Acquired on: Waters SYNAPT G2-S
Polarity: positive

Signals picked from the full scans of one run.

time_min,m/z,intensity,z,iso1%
7.71,178.017,4.5e2,-,-
7.71,197.080,3.9e2,-,-
7.73,360.127,6.7e2,-,-
7.73,126.022,6.5e2,-,-
7.73,354.128,4.0e2,-,-
7.73,304.138,3.9e2,-,-
7.75,241.048,1.9e3,1,16
7.75,213.075,1.7e3,1,14
7.75,408.178,9.5e2,-,-
7.75,261.143,7.8e2,1,22
7.75,467.246,5.9e2,-,-
7.75,277.102,5.3e2,-,-
7.75,148.060,5.1e2,-,-
7.75,127.086,4.1e2,-,-
7.76,195.043,8.2e2,-,-
7.76,798.461,8.2e2,-,-
7.76,129.054,6.1e2,-,-
7.76,613.054,5.6e2,-,-
7.76,247.128,5.6e2,-,-
7.76,758.214,4.2e2,-,-
7.78,138.091,2.3e3,1,13
7.78,384.150,1.4e3,-,-
7.78,198.036,4.6e2,-,-
7.78,335.187,4.4e2,-,-
7.78,153.066,4.0e2,-,-
7.80,231.097,2.1e3,1,18
7.80,447.090,1.4e3,-,-
7.80,271.059,1.1e3,-,-
7.80,258.096,7.9e2,-,-
7.83,196.060,1.5e3,1,14
7.83,252.071,1.4e3,1,26
7.83,179.070,1.4e3,1,19
7.83,213.086,8.7e2,1,15
7.83,376.198,5.7e2,-,-
7.83,344.161,5.1e2,-,-
7.84,129.066,5.9e2,-,-
7.84,339.150,5.3e2,-,-
7.84,352.180,4.9e2,-,-
7.84,195.076,4.3e2,-,-
7.84,164.070,4.0e2,-,-
7.86,317.169,1.5e3,-,-
7.86,192.101,1.2e3,-,-
7.88,281.112,8.6e2,-,-
7.88,542.255,7.4e2,1,29
7.88,439.140,7.4e2,-,-
7.88,455.114,7.1e2,-,-
7.88,452.204,5.7e2,-,-
7.88,387.222,5.1e2,-,-
7.88,318.167,4.5e2,-,-
7.88,111.055,3.9e2,-,-
7.90,217.070,1.8e3,-,-
7.90,313.138,1.3e3,-,-
7.90,144.102,6.7e2,-,-
7.90,475.105,5.9e2,-,-
7.90,321.081,4.8e2,-,-
7.90,379.083,4.8e2,-,-
7.90,352.186,3.9e2,-,-
7.91,199.059,2.3e3,-,-
7.91,302.133,1.1e3,-,-
7.91,252.053,1.0e3,-,-
7.91,793.941,9.2e2,-,-
7.91,328.185,7.0e2,-,-
7.91,259.091,6.7e2,-,-
7.91,103.039,5.7e2,-,-
7.91,115.039,5.6e2,-,-
7.91,488.082,5.0e2,-,-
7.91,272.112,4.8e2,-,-
7.91,278.095,4.6e2,-,-
7.93,259.140,1.9e3,-,-
7.93,183.065,1.6e3,-,-
7.93,210.087,1.4e3,-,-
7.93,156.076,9.2e2,-,-
7.93,482.147,7.6e2,-,-
7.93,203.054,6.5e2,-,-
7.93,397.051,5.7e2,-,-
7.93,246.133,5.5e2,-,-
7.93,241.120,4.7e2,-,-
7.93,180.102,4.7e2,-,-
7.93,164.081,4.3e2,-,-
7.95,384.149,1.2e3,-,-
7.95,325.111,1.1e3,-,-
7.95,110.071,1.1e3,-,-
7.95,280.138,1.0e3,-,-
7.95,163.060,7.4e2,-,-
7.95,244.139,7.0e2,-,-
7.95,330.081,5.9e2,-,-
7.95,309.144,4.4e2,-,-
7.95,503.078,4.2e2,-,-
7.95,136.040,4.0e2,-,-
7.96,527.156,1.6e3,1,21
7.96,253.154,5.8e2,-,-
7.96,295.103,4.8e2,-,-
7.96,285.069,3.9e2,-,-
7.98,543.129,1.3e3,1,20
7.98,410.165,1.2e3,1,25
7.98,361.364,9.8e2,-,-
7.98,310.175,8.9e2,-,-
7.98,131.045,7.5e2,-,-
7.98,236.149,4.3e2,-,-
7.98,329.060,4.3e2,-,-
